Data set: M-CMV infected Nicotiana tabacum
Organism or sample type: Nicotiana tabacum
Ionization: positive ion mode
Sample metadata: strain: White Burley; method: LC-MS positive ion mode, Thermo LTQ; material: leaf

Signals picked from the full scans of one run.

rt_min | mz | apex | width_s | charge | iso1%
6.27 | 637.8 | 5.5e4 | 5 | - | -
6.27 | 871.8 | 3.1e4 | 5 | - | -
6.27 | 780.6 | 2.5e4 | 3 | 1 | 67
6.27 | 192.9 | 2.4e4 | 10 | - | -
6.27 | 141.1 | 1.9e4 | 8 | - | -
6.27 | 932.5 | 1.3e4 | 4 | - | -
6.27 | 948.7 | 1.2e4 | 8 | - | -
6.28 | 887.7 | 6.6e4 | 7 | 1 | 82
6.28 | 766.2 | 3.1e4 | 10 | - | -
6.28 | 828.5 | 1.9e4 | 5 | 1 | 73
6.28 | 882.6 | 1.8e4 | 4 | - | -
6.28 | 857.5 | 1.6e4 | 2 | - | -
6.28 | 864.3 | 1.5e4 | 4 | - | -
6.28 | 949.8 | 1.5e4 | 2 | - | -
6.28 | 836.6 | 1.5e4 | 7 | - | -
6.28 | 894.5 | 1.4e4 | 2 | - | -
6.28 | 896.6 | 1.4e4 | 2 | - | -
6.28 | 942.6 | 1.4e4 | 2 | - | -
6.28 | 643.7 | 1.3e4 | 7 | 1 | 54
6.28 | 924.6 | 1.1e4 | 3 | - | -
6.29 | 905.2 | 4.8e4 | 9 | - | -
6.29 | 853.7 | 2.2e4 | 3 | - | -
6.29 | 698.4 | 1.5e4 | 3 | - | -
6.29 | 376.2 | 1.4e4 | 5 | 1 | 25
6.30 | 881.3 | 6.3e4 | 9 | - | -
6.30 | 790.5 | 2.6e4 | 8 | - | -
6.30 | 930.8 | 1.7e4 | 3 | - | -
6.30 | 499.9 | 1.7e4 | 3 | 1 | 47
6.30 | 601.4 | 1.3e4 | 3 | 1 | 60
6.30 | 615.4 | 1.3e4 | 4 | - | -
6.30 | 902.1 | 3.8e4 | 2 | 1 | 80
6.30 | 854.2 | 3.7e4 | 12 | - | -
6.30 | 212.2 | 2.2e4 | 3 | - | -
6.30 | 618.0 | 1.6e4 | 3 | - | -
6.30 | 929.5 | 1.5e4 | 4 | - | -
6.30 | 596.4 | 1.5e4 | 7 | - | -
6.31 | 271.2 | 1.9e4 | 6 | - | -
6.31 | 207.1 | 1.6e4 | 10 | - | -
6.31 | 599.1 | 1.5e4 | 3 | - | -
6.31 | 452.3 | 1.5e4 | 3 | - | -
6.31 | 223.2 | 1.2e4 | 4 | - | -
6.32 | 200.9 | 5.1e4 | 22 | - | -
6.32 | 86.3 | 3.2e4 | 4 | - | -
6.33 | 220.0 | 1.8e4 | 9 | - | -
6.34 | 98.9 | 2.3e4 | 24 | - | -
6.35 | 286.2 | 1.2e4 | 9 | - | -
6.35 | 230.1 | 1.2e4 | 14 | - | -
6.38 | 272.2 | 1.2e4 | 16 | - | -
6.38 | 295.0 | 4.2e4 | 8 | - | -
6.38 | 297.9 | 1.3e4 | 8 | - | -
6.39 | 105.1 | 4.8e4 | 9 | - | -
6.39 | 165.0 | 3.4e4 | 38 | - | -
6.39 | 287.0 | 3.2e4 | 47 | - | -
6.39 | 324.3 | 1.5e4 | 12 | - | -
6.39 | 245.2 | 1.1e4 | 7 | - | -
6.40 | 296.9 | 1.8e4 | 9 | - | -
6.41 | 295.8 | 4.2e4 | 19 | - | -
6.41 | 94.2 | 3.1e4 | 17 | - | -
6.41 | 194.0 | 3.1e4 | 22 | - | -
6.41 | 232.0 | 1.7e4 | 12 | - | -
6.41 | 306.1 | 1.2e4 | 11 | - | -
6.41 | 237.0 | 1.1e4 | 19 | - | -
6.41 | 300.0 | 1.1e4 | 19 | - | -
6.42 | 196.9 | 6.1e4 | 27 | - | -
6.42 | 115.3 | 4.7e4 | 8 | - | -
6.43 | 202.0 | 3.2e4 | 32 | - | -
6.43 | 188.0 | 2.3e4 | 25 | - | -
6.43 | 189.0 | 1.6e4 | 33 | - | -
6.44 | 233.1 | 1.4e4 | 24 | - | -
6.44 | 222.1 | 1.1e4 | 34 | - | -
6.47 | 82.8 | 3.4e4 | 26 | - | -
6.47 | 212.9 | 3.0e4 | 7 | - | -
6.47 | 219.0 | 1.5e4 | 27 | - | -
6.48 | 80.2 | 1.5e4 | 7 | - | -
6.48 | 310.0 | 1.3e4 | 13 | - | -
6.48 | 240.1 | 1.2e4 | 9 | - | -
6.49 | 233.3 | 1.6e4 | 5 | - | -
6.50 | 115.3 | 4.1e4 | 4 | - | -
6.50 | 200.0 | 3.2e4 | 32 | - | -
6.50 | 236.0 | 1.7e4 | 19 | - | -
6.50 | 303.5 | 2.6e4 | 6 | - | -
6.50 | 286.2 | 1.2e4 | 5 | - | -
6.51 | 246.0 | 2.0e4 | 13 | - | -
6.51 | 308.9 | 1.2e4 | 4 | - | -
6.51 | 294.0 | 1.2e4 | 12 | - | -
6.52 | 209.2 | 2.1e4 | 42 | - | -
6.52 | 211.0 | 1.5e4 | 36 | - | -
6.52 | 214.0 | 1.2e4 | 18 | - | -
6.52 | 247.0 | 1.1e4 | 23 | - | -
6.53 | 162.1 | 3.2e4 | 35 | - | -
6.53 | 218.1 | 1.4e4 | 39 | - | -
6.59 | 179.2 | 2.2e4 | 19 | - | -
6.64 | 295.2 | 2.2e4 | 3 | - | -
6.80 | 209.9 | 6.2e4 | 28 | - | -
6.87 | 294.9 | 1.2e4 | 10 | - | -
6.96 | 295.2 | 1.6e4 | 5 | - | -
7.08 | 303.5 | 1.2e4 | 6 | - | -
7.24 | 295.2 | 1.6e4 | 4 | - | -
7.38 | 303.5 | 1.3e4 | 3 | - | -
7.40 | 295.6 | 2.5e4 | 5 | - | -
